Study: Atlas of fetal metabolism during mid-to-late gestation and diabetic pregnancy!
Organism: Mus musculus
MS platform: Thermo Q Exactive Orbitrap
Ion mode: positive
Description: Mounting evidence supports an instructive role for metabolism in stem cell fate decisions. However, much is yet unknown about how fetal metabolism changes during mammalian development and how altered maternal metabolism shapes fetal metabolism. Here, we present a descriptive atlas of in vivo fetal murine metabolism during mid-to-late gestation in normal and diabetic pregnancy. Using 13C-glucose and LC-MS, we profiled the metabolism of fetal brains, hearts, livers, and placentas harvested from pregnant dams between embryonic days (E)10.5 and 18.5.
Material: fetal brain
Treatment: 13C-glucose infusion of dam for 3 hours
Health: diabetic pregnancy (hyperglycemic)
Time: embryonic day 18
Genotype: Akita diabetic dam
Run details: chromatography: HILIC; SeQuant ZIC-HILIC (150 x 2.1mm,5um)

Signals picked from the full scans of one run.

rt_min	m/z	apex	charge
24.88	380.3358	3.7e3	-
24.88	237.1851	3.6e3	-
24.94	258.2785	6.0e3	-
24.94	226.1220	5.1e3	-
24.94	285.1796	4.3e3	-
25.00	239.2365	4.8e3	-
25.00	104.0990	4.2e3	-
25.00	332.3301	4.1e3	-
25.06	409.2434	7.9e3	-
25.06	287.2208	3.9e3	-
25.12	231.1584	4.6e3	-
25.12	204.0861	3.8e3	-
25.18	198.0549	4.0e3	-
25.24	230.2473	6.2e4	1
25.24	171.1047	6.6e3	-
25.24	257.2213	4.8e3	-
25.24	164.1360	4.5e3	-
25.24	309.1800	4.3e3	-
25.30	212.0738	6.9e3	-
25.30	139.0752	4.1e3	-
25.36	161.1169	4.7e3	-
25.36	240.1353	4.4e3	-
25.36	240.1224	3.8e3	-
25.36	234.0906	3.5e3	-
25.42	304.2990	1.5e4	-
25.42	324.1432	4.3e3	-
25.42	327.1695	4.2e3	-
25.42	238.1991	4.2e3	-
25.42	468.3881	4.0e3	-
25.42	241.2158	3.6e3	-
25.48	212.1778	4.3e4	-
25.48	341.2172	5.6e3	-
25.48	134.0808	4.8e3	-
25.48	380.1903	4.2e3	-
25.48	198.1487	3.7e3	-
25.54	212.1279	3.9e4	-
25.54	171.1732	1.3e4	-
25.54	171.0886	8.0e3	-
25.54	171.1201	7.9e3	-
25.54	380.3358	3.9e3	-
25.60	212.0587	2.9e4	-
25.60	212.0778	5.8e3	-
25.60	136.1119	4.9e3	-
25.60	155.0811	4.7e3	-
25.60	229.1261	4.6e3	-
25.60	143.0701	4.2e3	-
25.66	194.1539	6.4e3	-
25.66	243.1947	4.7e3	-
25.66	366.2096	4.6e3	-
25.66	239.0404	4.6e3	-
25.66	159.0649	4.5e3	-
25.66	170.0810	4.2e3	-
25.72	202.2161	2.8e4	-
25.72	225.1839	3.9e3	-
25.72	201.1481	3.9e3	-
25.78	228.2680	8.5e3	-
25.78	171.1057	6.5e3	-
25.78	166.0497	4.1e3	-
25.78	82.0531	4.0e3	-
25.84	212.0109	3.7e4	-
25.84	91.0547	6.8e3	-
25.84	224.0910	4.5e3	-
25.84	331.1851	4.1e3	-
25.84	299.1595	3.9e3	-
25.90	171.0547	8.6e3	-
25.90	171.1202	7.9e3	-
25.90	319.1654	4.8e3	-
25.90	139.0863	4.2e3	-
25.90	194.1289	4.1e3	-
25.90	294.1325	4.0e3	-
25.96	200.2369	8.2e3	-
25.96	242.2833	4.9e3	-
26.02	245.2103	4.4e3	-
26.02	410.1832	4.3e3	-
26.02	344.0334	3.9e3	-
26.08	327.0769	6.5e3	-
26.08	164.1360	4.4e3	-
26.08	209.1531	3.9e3	-
26.08	208.9343	3.7e3	-
26.08	149.0596	3.7e3	-
26.14	212.1358	1.1e4	-
26.14	242.1746	4.6e3	-
26.14	287.2206	4.5e3	-
26.14	209.0596	4.4e3	-
26.14	264.2524	4.0e3	-
26.14	167.1469	4.0e3	-
26.20	214.2163	5.8e3	-
26.20	226.1219	4.8e3	-
26.20	116.1071	4.3e3	-
26.32	306.2991	3.9e3	-
26.38	213.1954	6.8e3	-
26.38	174.1849	6.3e3	-
26.38	91.0546	5.9e3	-
26.44	158.1901	3.6e4	1
26.44	212.1252	2.5e4	-
26.44	171.1199	7.1e3	-
26.50	212.0708	6.9e3	-
26.50	178.1152	4.2e3	-
26.56	186.2214	3.7e4	1
26.56	179.1064	4.6e3	-
